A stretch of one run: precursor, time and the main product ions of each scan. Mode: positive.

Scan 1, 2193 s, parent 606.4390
very strong [>70%]: 184.0266. strong [30-70%]: 588.5085. weak [<10%]: 265.2285, 341.7633, 366.1257, 465.3665, 480.4106, 521.4526, 543.3190, 546.1675, 548.3270, 562.2928, 589.5943, 597.9509.

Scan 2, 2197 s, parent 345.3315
very strong [>70%]: 92.9688, 327.2663. medium [10-30%]: 75.1083, 253.2904. weak [<10%]: 85.1160, 124.9371, 155.1327, 183.1241, 197.1736, 213.0285, 233.1242, 269.1343, 287.1230, 328.2181.

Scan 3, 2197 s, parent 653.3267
very strong [>70%]: 447.1628. strong [30-70%]: 117.0084, 245.0901, 353.1824, 383.1930, 391.1014, 653.3268. medium [10-30%]: 189.0281, 211.0486, 241.0587, 323.1721, 361.0910, 401.2030, 417.1526.

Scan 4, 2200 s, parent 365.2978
very strong [>70%]: 365.2967. medium [10-30%]: 335.3091. weak [<10%]: 95.0842, 109.0998, 123.1150, 149.1306, 185.0389, 203.0494, 216.2110, 224.9756, 334.3053, 347.2276, 356.1199, 358.2964.

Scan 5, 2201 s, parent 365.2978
very strong [>70%]: 347.2332. strong [30-70%]: 348.1726. medium [10-30%]: 249.2037, 267.1714, 305.0930, 323.3481, 329.2889. weak [<10%]: 193.0937, 197.0834, 203.1808, 207.0620, 309.3604, 333.3495, 356.2764.

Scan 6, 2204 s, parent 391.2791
very strong [>70%]: 148.9744, 279.1075. medium [10-30%]: 113.0620, 166.9737, 261.0763. weak [<10%]: 71.0650, 251.0389, 331.3862, 373.3339.

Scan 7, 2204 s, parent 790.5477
very strong [>70%]: 184.0703. medium [10-30%]: 446.2719. weak [<10%]: 122.9181, 133.0842, 172.0647, 185.0741, 246.8991, 255.1682, 383.2771, 391.7598, 455.3711, 562.8431, 605.5425, 622.2097.

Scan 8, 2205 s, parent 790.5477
very strong [>70%]: 605.6244. medium [10-30%]: 446.2251, 772.5925. weak [<10%]: 223.2340, 591.4550, 606.5547, 644.9426, 649.2595, 706.0737, 727.7927, 730.9432, 731.8391, 747.6726, 773.6807.

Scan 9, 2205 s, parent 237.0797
very strong [>70%]: 116.9666, 195.0333. medium [10-30%]: 134.9768. weak [<10%]: 152.9871, 227.9223, 237.0805.

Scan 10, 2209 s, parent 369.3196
very strong [>70%]: 369.3193. medium [10-30%]: 324.3213. weak [<10%]: 327.0731.

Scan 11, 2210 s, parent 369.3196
very strong [>70%]: 324.3070, 327.1359. strong [30-70%]: 351.2846. medium [10-30%]: 137.1010, 197.1832, 215.1996, 281.0996, 309.1778, 313.2361, 337.1975. weak [<10%]: 247.2498, 295.2597, 311.2351, 352.2502.

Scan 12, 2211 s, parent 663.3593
very strong [>70%]: 184.0705, 605.3054. strong [30-70%]: 495.2575. medium [10-30%]: 185.0744, 527.2948, 551.3190. weak [<10%]: 95.0841, 322.8817, 389.0190, 417.6661, 490.3507, 524.6090, 529.1812, 607.3804.

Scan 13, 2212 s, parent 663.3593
very strong [>70%]: 605.3131. strong [30-70%]: 607.4124. weak [<10%]: 184.0717, 527.3759, 551.3589, 578.2281, 589.4111, 603.5039, 605.9645, 608.5078, 619.7527, 627.1976, 644.9414, 645.8959.

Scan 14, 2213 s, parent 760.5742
very strong [>70%]: 183.9899. medium [10-30%]: 725.4211, 742.5977. weak [<10%]: 281.1081, 283.0758, 496.4178, 503.0798, 504.1692, 505.0829, 547.4220, 575.5074, 619.5808, 701.4493, 743.4418.

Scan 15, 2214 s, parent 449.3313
very strong [>70%]: 409.7812. strong [30-70%]: 360.8918, 371.1913, 389.2944. medium [10-30%]: 107.8705, 174.1039, 276.7008, 328.3899, 358.8950, 379.7591, 419.7751.

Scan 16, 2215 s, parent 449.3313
very strong [>70%]: 431.3477. strong [30-70%]: 389.3023. medium [10-30%]: 371.1784, 377.1017, 391.3586, 405.1916, 432.2259. weak [<10%]: 193.0839, 208.9958, 256.2466, 291.1937, 349.3176, 367.2637, 440.3035.

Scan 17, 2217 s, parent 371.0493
very strong [>70%]: 259.1537. strong [30-70%]: 328.9614, 355.0872. medium [10-30%]: 128.9965, 147.0126, 195.0049, 241.1601, 353.1843. weak [<10%]: 111.1273, 268.2878, 294.9221, 311.0858, 325.3867, 354.3044.

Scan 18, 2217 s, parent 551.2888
very strong [>70%]: 250.9907, 551.2893. strong [30-70%]: 208.9806, 224.9755, 281.0010. medium [10-30%]: 97.0999, 223.9751, 249.9901, 269.0007, 278.9837, 280.0004, 299.0115, 477.2516. weak [<10%]: 207.9810.

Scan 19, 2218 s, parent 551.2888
very strong [>70%]: 533.2801. strong [30-70%]: 477.3411, 534.2976, 542.3124. medium [10-30%]: 443.9795, 461.1059, 466.2550, 490.5184, 491.3295, 493.2299, 495.3875, 505.5681, 515.4233, 542.9371.

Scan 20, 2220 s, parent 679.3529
very strong [>70%]: 662.4996. strong [30-70%]: 621.2755, 661.4777. medium [10-30%]: 184.0442, 623.4995, 660.5801. weak [<10%]: 423.2243, 533.4720, 551.4577, 573.4688, 595.1552, 618.4883, 634.8965, 652.1328.

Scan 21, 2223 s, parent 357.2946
very strong [>70%]: 316.8535. strong [30-70%]: 115.0374, 267.9636. medium [10-30%]: 326.8492. weak [<10%]: 133.0475, 160.8559, 164.9168, 227.9225, 268.9788, 281.7805, 287.0030, 296.2884, 298.8401, 317.8599.

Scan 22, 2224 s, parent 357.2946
very strong [>70%]: 245.0893. strong [30-70%]: 339.2032. medium [10-30%]: 113.1533, 115.0713, 132.9564, 227.0391, 340.2985. weak [<10%]: 191.1722, 269.1682, 272.8785, 283.2689, 297.2296, 314.2835, 348.8362.

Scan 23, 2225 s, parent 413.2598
very strong [>70%]: 413.2615. medium [10-30%]: 255.1279, 269.2269, 301.0749, 395.3300, 396.3330. weak [<10%]: 129.0659, 273.1477, 287.2272, 328.6862, 353.2978, 354.7298, 369.2900, 377.3077.

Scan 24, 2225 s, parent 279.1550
very strong [>70%]: 149.0211. medium [10-30%]: 95.0841, 109.0991, 121.0996, 123.1148, 243.2104, 261.2163. weak [<10%]: 135.1149, 138.9941.

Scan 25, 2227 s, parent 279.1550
very strong [>70%]: 205.0847. medium [10-30%]: 149.0719, 167.0587, 261.2410. weak [<10%]: 131.0934, 207.0950, 217.1454, 219.0575, 223.1627, 226.2271, 233.1825, 236.8109, 243.2650, 251.2484.

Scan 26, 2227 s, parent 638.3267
very strong [>70%]: 582.2369. strong [30-70%]: 526.1757. medium [10-30%]: 393.0799, 525.1689, 581.2307, 621.3005. weak [<10%]: 100.0562, 337.0191, 339.3284, 394.0838, 458.4131, 528.2200, 547.1779, 564.6390.

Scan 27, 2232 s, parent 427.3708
very strong [>70%]: 111.0426. strong [30-70%]: 101.0584, 129.0529. weak [<10%]: 95.0843, 109.1008, 116.9070, 266.1264, 266.1471, 324.3219, 378.9561, 379.3970, 384.8004, 411.0985.

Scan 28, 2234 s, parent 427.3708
very strong [>70%]: 269.1310. medium [10-30%]: 129.0310, 287.1373. weak [<10%]: 110.9444, 141.1161, 251.2290, 270.0433, 309.1620, 315.1552, 353.2366, 367.1106, 369.3372, 409.2655, 410.2818.

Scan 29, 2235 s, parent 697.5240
very strong [>70%]: 599.6041. strong [30-70%]: 679.3591. medium [10-30%]: 577.5662, 637.3244, 680.3806. weak [<10%]: 411.2431, 563.6885, 612.1631, 613.2839, 638.5463, 639.4580, 653.2365, 657.0825, 681.8627.

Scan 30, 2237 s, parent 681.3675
very strong [>70%]: 621.3009. medium [10-30%]: 184.0706. weak [<10%]: 103.1034, 133.0842, 187.1144, 206.9360, 227.0319, 262.2480, 263.2480, 377.0871, 387.4596, 392.3804, 524.7150, 611.2891.

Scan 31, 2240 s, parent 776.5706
very strong [>70%]: 183.9881. strong [30-70%]: 591.6879, 758.6150. medium [10-30%]: 759.5769. weak [<10%]: 456.8954, 478.5751, 520.3474, 657.5635, 693.2950, 694.1973, 716.4023, 717.6301, 741.5728, 760.3827.

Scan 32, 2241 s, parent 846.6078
very strong [>70%]: 661.7554. medium [10-30%]: 759.5514, 787.6443, 828.5674. weak [<10%]: 290.2979, 478.3367, 482.3073, 605.6341, 705.4165, 717.7651, 726.3817, 802.5425, 803.6566, 829.4751.

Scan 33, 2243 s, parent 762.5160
very strong [>70%]: 577.5571. medium [10-30%]: 184.0706, 744.4647. weak [<10%]: 185.0619, 578.2510, 604.5348, 621.5505, 677.3569, 702.5319, 704.7168, 720.7073, 731.4806, 745.4861, 752.8612.

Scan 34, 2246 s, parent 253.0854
very strong [>70%]: 168.9814. strong [30-70%]: 108.9251, 116.9665, 195.0328, 229.9199. medium [10-30%]: 132.9609, 150.9537, 193.0000, 239.9155. weak [<10%]: 95.0842, 126.9348, 211.0284, 235.1628, 235.2012.

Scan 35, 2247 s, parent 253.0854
very strong [>70%]: 195.0317, 235.1762. strong [30-70%]: 211.0302. medium [10-30%]: 193.0480, 207.2372, 217.2729. weak [<10%]: 151.1352, 169.0717, 175.0855, 177.1519, 196.1553, 197.1861, 209.2668, 210.2047.

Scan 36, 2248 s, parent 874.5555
very strong [>70%]: 689.6672. strong [30-70%]: 787.5680, 856.5902. medium [10-30%]: 590.3363, 789.3917. weak [<10%]: 477.4778, 592.4031, 611.3485, 754.6244, 764.4039, 798.8326, 814.8223, 815.6866, 866.0424.

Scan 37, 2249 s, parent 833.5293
very strong [>70%]: 746.4790. strong [30-70%]: 268.0203, 354.9713, 356.1249, 648.4519, 815.6619. medium [10-30%]: 278.0336, 592.4036, 598.6254, 712.7339, 774.6870, 789.4199, 805.0983, 816.6997.

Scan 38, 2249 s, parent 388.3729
very strong [>70%]: 91.0531, 296.3274. medium [10-30%]: 133.0844, 297.3293. weak [<10%]: 100.0836, 119.0826, 128.9520, 130.1075, 184.2219, 300.6975, 301.2526, 324.7560.

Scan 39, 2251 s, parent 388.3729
very strong [>70%]: 371.2364. medium [10-30%]: 370.2035. weak [<10%]: 203.2578, 227.1216, 231.2195, 302.9850, 304.0384, 328.2321, 328.9943, 330.0313, 342.2325, 343.3148, 344.1162, 346.1443.

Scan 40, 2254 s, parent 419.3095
very strong [>70%]: 127.0452, 275.0922, 293.1332. medium [10-30%]: 85.0927, 401.2258. weak [<10%]: 149.0397, 167.0040, 260.9330, 279.1607, 289.2309, 359.2026, 363.2150, 402.3105, 410.7574.

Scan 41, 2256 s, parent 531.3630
very strong [>70%]: 513.4719. strong [30-70%]: 488.1034, 496.4166. medium [10-30%]: 305.2133, 370.4519, 385.2988, 403.3130, 414.2001, 427.1733, 445.2498, 469.0924, 471.1787, 472.0441, 514.2729.

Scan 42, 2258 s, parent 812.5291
very strong [>70%]: 207.8898, 605.5581, 627.5413, 725.5220. strong [30-70%]: 714.6625. medium [10-30%]: 753.3781, 756.5428, 794.8060. weak [<10%]: 184.0577, 727.3507, 755.5320, 767.9366, 795.9045, 803.8436.

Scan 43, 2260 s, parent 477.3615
very strong [>70%]: 459.5467, 460.2494. medium [10-30%]: 213.1070, 223.7753, 304.1564, 309.2294, 323.1565, 387.3280, 433.4870, 436.3416, 442.3089, 447.4493, 449.2271, 458.7625.

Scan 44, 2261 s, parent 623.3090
very strong [>70%]: 623.3080. medium [10-30%]: 434.1508, 435.1532. weak [<10%]: 147.1146, 148.1180, 244.9935, 295.1048, 296.1070, 377.0875, 378.0893, 379.0936, 433.1479, 511.1791, 567.2435.

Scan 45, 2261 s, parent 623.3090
very strong [>70%]: 567.2994. strong [30-70%]: 511.2435. medium [10-30%]: 336.2504, 434.1822, 435.2008, 510.2450, 566.2792. weak [<10%]: 242.1703, 271.2774, 272.1628, 273.1643, 335.1811, 337.1713, 433.1795.

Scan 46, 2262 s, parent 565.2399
very strong [>70%]: 223.0485, 509.1776. strong [30-70%]: 215.1397, 271.2017, 279.1104, 453.1162, 565.2393. medium [10-30%]: 159.0781, 335.1722, 377.0861, 397.0542. weak [<10%]: 213.1605, 241.0587, 297.1208.

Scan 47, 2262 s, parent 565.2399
very strong [>70%]: 509.1688. medium [10-30%]: 271.1340, 335.1342. weak [<10%]: 215.1673, 222.9787, 241.1147, 243.1797, 279.0904, 453.1519, 510.2296, 546.5543, 547.4714, 548.4072.

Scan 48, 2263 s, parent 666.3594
very strong [>70%]: 621.3010. strong [30-70%]: 433.1478, 453.1162, 509.1774. medium [10-30%]: 223.0484, 271.2017, 279.1105. weak [<10%]: 147.1148, 215.1397, 244.9939, 335.1724, 377.0863, 397.0545, 565.2393.

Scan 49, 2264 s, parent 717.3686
very strong [>70%]: 184.0706, 219.1711. medium [10-30%]: 97.0749, 115.0740, 163.1095, 217.1551. weak [<10%]: 133.0845, 177.0873, 179.1053, 185.0736, 300.0414, 482.1855, 548.9212, 636.1171.

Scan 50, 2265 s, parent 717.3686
very strong [>70%]: 699.4324. strong [30-70%]: 184.0696, 217.2099, 431.2003, 448.3058, 482.3839, 631.7869, 641.5685, 647.1235, 656.5823, 657.2471, 659.4899, 669.5463, 673.0549.

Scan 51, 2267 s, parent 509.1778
very strong [>70%]: 223.0491. strong [30-70%]: 453.1172. medium [10-30%]: 241.0594, 279.1110, 297.1215, 397.0553, 509.1787. weak [<10%]: 141.0682, 143.0838, 159.0785, 175.0132, 205.0387, 224.0523, 454.1209.

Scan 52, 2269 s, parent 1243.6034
very strong [>70%]: 622.3201. strong [30-70%]: 621.3865, 623.3627. medium [10-30%]: 1225.8920. weak [<10%]: 435.3654, 453.4833, 510.4354, 566.2988, 601.9687, 835.8198, 891.4084, 1016.1862, 1200.2433, 1241.5819.

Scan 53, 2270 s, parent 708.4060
very strong [>70%]: 184.0706. medium [10-30%]: 509.1766, 621.3023. weak [<10%]: 172.8734, 223.0471, 279.1109, 364.4144, 384.8202, 433.1419, 450.3762, 453.1191, 454.0936, 526.9081, 553.8947.

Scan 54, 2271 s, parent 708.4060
very strong [>70%]: 690.6858. strong [30-70%]: 183.9766, 526.0939. medium [10-30%]: 277.1190, 410.2522, 479.3815, 519.6714, 535.3030, 565.4012, 575.6803, 619.7318, 647.6306, 648.6921, 692.0171.

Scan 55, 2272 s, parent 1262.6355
very strong [>70%]: 951.7930. medium [10-30%]: 308.1025, 419.0818, 844.2211, 897.0422, 990.9379, 1057.6555, 1151.4396, 1222.3379, 1223.5060. weak [<10%]: 430.2896, 561.0388, 1106.2355, 1188.1410.

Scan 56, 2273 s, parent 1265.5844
very strong [>70%]: 644.2994. strong [30-70%]: 643.3281, 645.2919.

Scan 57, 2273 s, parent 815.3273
very strong [>70%]: 670.6038. strong [30-70%]: 519.4878, 623.1780, 649.1692, 696.9712, 727.1722, 750.2697, 797.1167. medium [10-30%]: 207.0993, 349.1335, 353.9197, 370.8723, 744.4982, 775.0907.

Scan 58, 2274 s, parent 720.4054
very strong [>70%]: 184.1350, 621.5065. strong [30-70%]: 352.1725, 570.5952, 622.6901. medium [10-30%]: 241.1083, 440.5094, 475.9563, 507.7478, 575.9973, 662.2014, 677.4034, 697.5081, 706.3494.

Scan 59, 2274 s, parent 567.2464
very strong [>70%]: 567.2458. strong [30-70%]: 511.1814. medium [10-30%]: 223.0479, 224.0520, 280.1145, 377.0848, 378.0891, 379.0918, 455.1223. weak [<10%]: 216.1434, 272.2073, 281.1169, 454.1236, 510.1816.

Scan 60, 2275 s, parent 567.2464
very strong [>70%]: 511.2187. medium [10-30%]: 510.2439. weak [<10%]: 216.0557, 241.1522, 273.1614, 279.1390, 280.1306, 336.2580, 337.2007, 378.1421, 379.2126, 454.1557, 455.1320, 511.9854.

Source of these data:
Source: Homo sapiens
Instrument: LTQ Orbitrap Velos
Study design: Human Calu-3 lung cells were infected with pandemic H1N1 influenza virus (Cal04) or mock-infected, and lipids were profiled over a time course. Five biological replicates per condition and time point were collected.
Run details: treatment: pandemic H1N1 influenza virus (Cal04); material: cultured lung cells, lipid extract; extract: MPLEx chloroform/methanol, organic phase (lipids); time: 36 h; strain: Calu-3; method: lipidomics LC-MS/MS, positive mode, C18 column, LTQ Orbitrap Velos
Project: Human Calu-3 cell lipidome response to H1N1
